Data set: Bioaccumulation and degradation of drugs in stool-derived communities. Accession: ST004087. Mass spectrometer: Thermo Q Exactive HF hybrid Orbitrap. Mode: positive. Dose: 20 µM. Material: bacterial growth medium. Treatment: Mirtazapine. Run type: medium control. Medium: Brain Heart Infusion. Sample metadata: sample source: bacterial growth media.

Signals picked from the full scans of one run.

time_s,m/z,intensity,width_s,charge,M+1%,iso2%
159,367.1706,3.2e5,4,-,-,-
159,239.1027,4.1e6,3,1,13,-
159,237.0904,3.6e6,2,-,-,-
159,130.0864,3.1e6,2,-,-,-
159,112.0759,2.7e6,2,-,-,-
159,347.1563,1.8e6,2,-,-,-
159,84.0812,1.7e6,2,-,-,-
159,329.1820,1.5e6,6,-,-,-
159,528.2655,1.5e6,2,1,31,-
159,194.1652,1.1e6,2,-,-,-
159,198.0737,1.1e6,2,-,-,-
159,259.1289,1.1e6,6,-,-,-
159,216.0980,8.9e5,2,-,-,-
159,447.2274,8.8e5,4,-,-,-
159,104.5818,8.7e5,2,-,-,-
159,340.1982,6.5e5,4,-,-,-
159,272.1716,6.3e5,2,-,-,-
159,474.2558,5.9e5,9,-,-,-
159,65.0394,5.3e5,3,-,-,-
159,547.2510,5.0e5,2,-,-,-
159,400.1988,4.8e5,2,-,-,-
159,107.0610,4.4e5,2,-,-,-
159,315.1552,4.4e5,8,-,-,-
159,65.0405,4.1e5,2,-,-,-
159,110.0603,3.9e5,3,-,-,-
159,114.1028,3.9e5,3,-,-,-
160,276.1555,4.1e6,5,1,12,-
160,331.1975,4.0e6,2,1,15,-
160,343.1977,2.6e6,12,1,22,-
160,158.0812,2.0e6,2,-,-,-
160,133.0739,2.0e6,2,-,-,-
160,559.3211,1.6e6,2,-,-,-
160,130.0500,1.5e6,6,-,-,-
160,400.2189,1.4e6,6,-,-,-
160,391.2309,1.3e6,2,-,-,-
160,350.1380,1.2e6,2,-,-,-
160,263.1464,1.1e6,2,-,-,-
160,307.1610,1.1e6,2,-,-,-
160,254.1862,9.8e5,2,-,-,-
160,852.4968,8.1e5,2,-,-,-
160,300.1666,7.8e5,2,-,-,-
160,334.1973,7.6e5,2,-,-,-
160,114.0664,7.1e5,3,-,-,-
160,147.0764,6.6e5,3,-,-,-
160,234.1448,6.2e5,2,-,-,-
160,265.0583,6.0e5,2,-,-,-
160,215.1025,6.0e5,2,-,-,-
160,111.0443,4.8e5,2,-,-,-
160,255.1453,4.7e5,2,-,-,-
160,812.4500,4.2e5,2,-,-,-
160,472.2769,4.2e5,4,-,-,-
160,249.1339,4.1e5,5,-,-,-
160,129.0548,4.0e5,4,-,-,-
160,159.1129,3.5e5,2,-,-,-
160,619.3277,2.4e6,4,1,28,-
160,264.1013,2.2e6,2,-,-,-
160,458.2610,1.6e6,3,-,-,-
160,128.0708,1.3e6,9,-,-,-
160,91.0524,1.3e6,2,-,-,-
160,374.1379,1.2e6,2,-,-,-
160,531.2770,9.6e5,2,-,-,-
160,403.2188,8.9e5,6,-,-,-
160,464.2143,7.1e5,2,-,-,-
160,445.2294,6.7e5,4,-,-,-
160,329.0051,6.0e5,14,-,-,-
160,350.1745,6.0e5,2,-,-,-
160,131.0816,5.7e5,2,-,-,-
160,433.2293,5.5e5,4,-,-,-
160,388.2076,5.5e5,5,-,-,-
160,500.2712,5.4e5,5,-,-,-
160,254.1113,5.0e5,2,-,-,-
160,444.3182,4.7e5,4,-,-,-
160,771.4229,3.5e5,2,-,-,-
160,478.2303,3.3e5,2,-,-,-
161,198.0873,3.8e6,2,-,-,-
161,359.2653,3.6e6,4,-,-,-
161,527.2463,3.0e6,2,1,13,-
161,281.1132,2.8e6,2,1,21,-
161,279.1009,2.5e6,2,-,-,-
161,401.2029,1.6e6,2,-,-,-
161,465.2822,1.6e6,3,-,-,-
161,266.1864,9.7e5,2,-,-,-
161,195.1129,9.5e5,2,-,-,-
161,310.1673,9.4e5,6,2,38,-
161,164.0918,7.7e5,4,-,-,-
161,275.1236,7.5e5,2,-,-,-
161,314.1710,7.2e5,5,-,-,-
161,423.2348,6.1e5,2,-,-,-
161,342.2137,5.9e5,6,-,-,-
161,407.2652,5.9e5,4,-,-,-
161,458.3087,5.5e5,11,-,-,-
161,86.0443,4.7e5,2,-,-,-
161,590.3024,4.6e5,2,-,-,-
161,157.0972,4.0e5,2,-,-,-
161,86.0458,3.6e5,2,-,-,-
161,388.2195,3.3e5,5,-,-,-
161,306.1659,4.4e6,3,1,14,10
161,373.2810,3.6e6,4,1,21,-
161,562.2538,2.1e6,2,-,-,-
161,157.0608,2.0e6,2,-,-,-
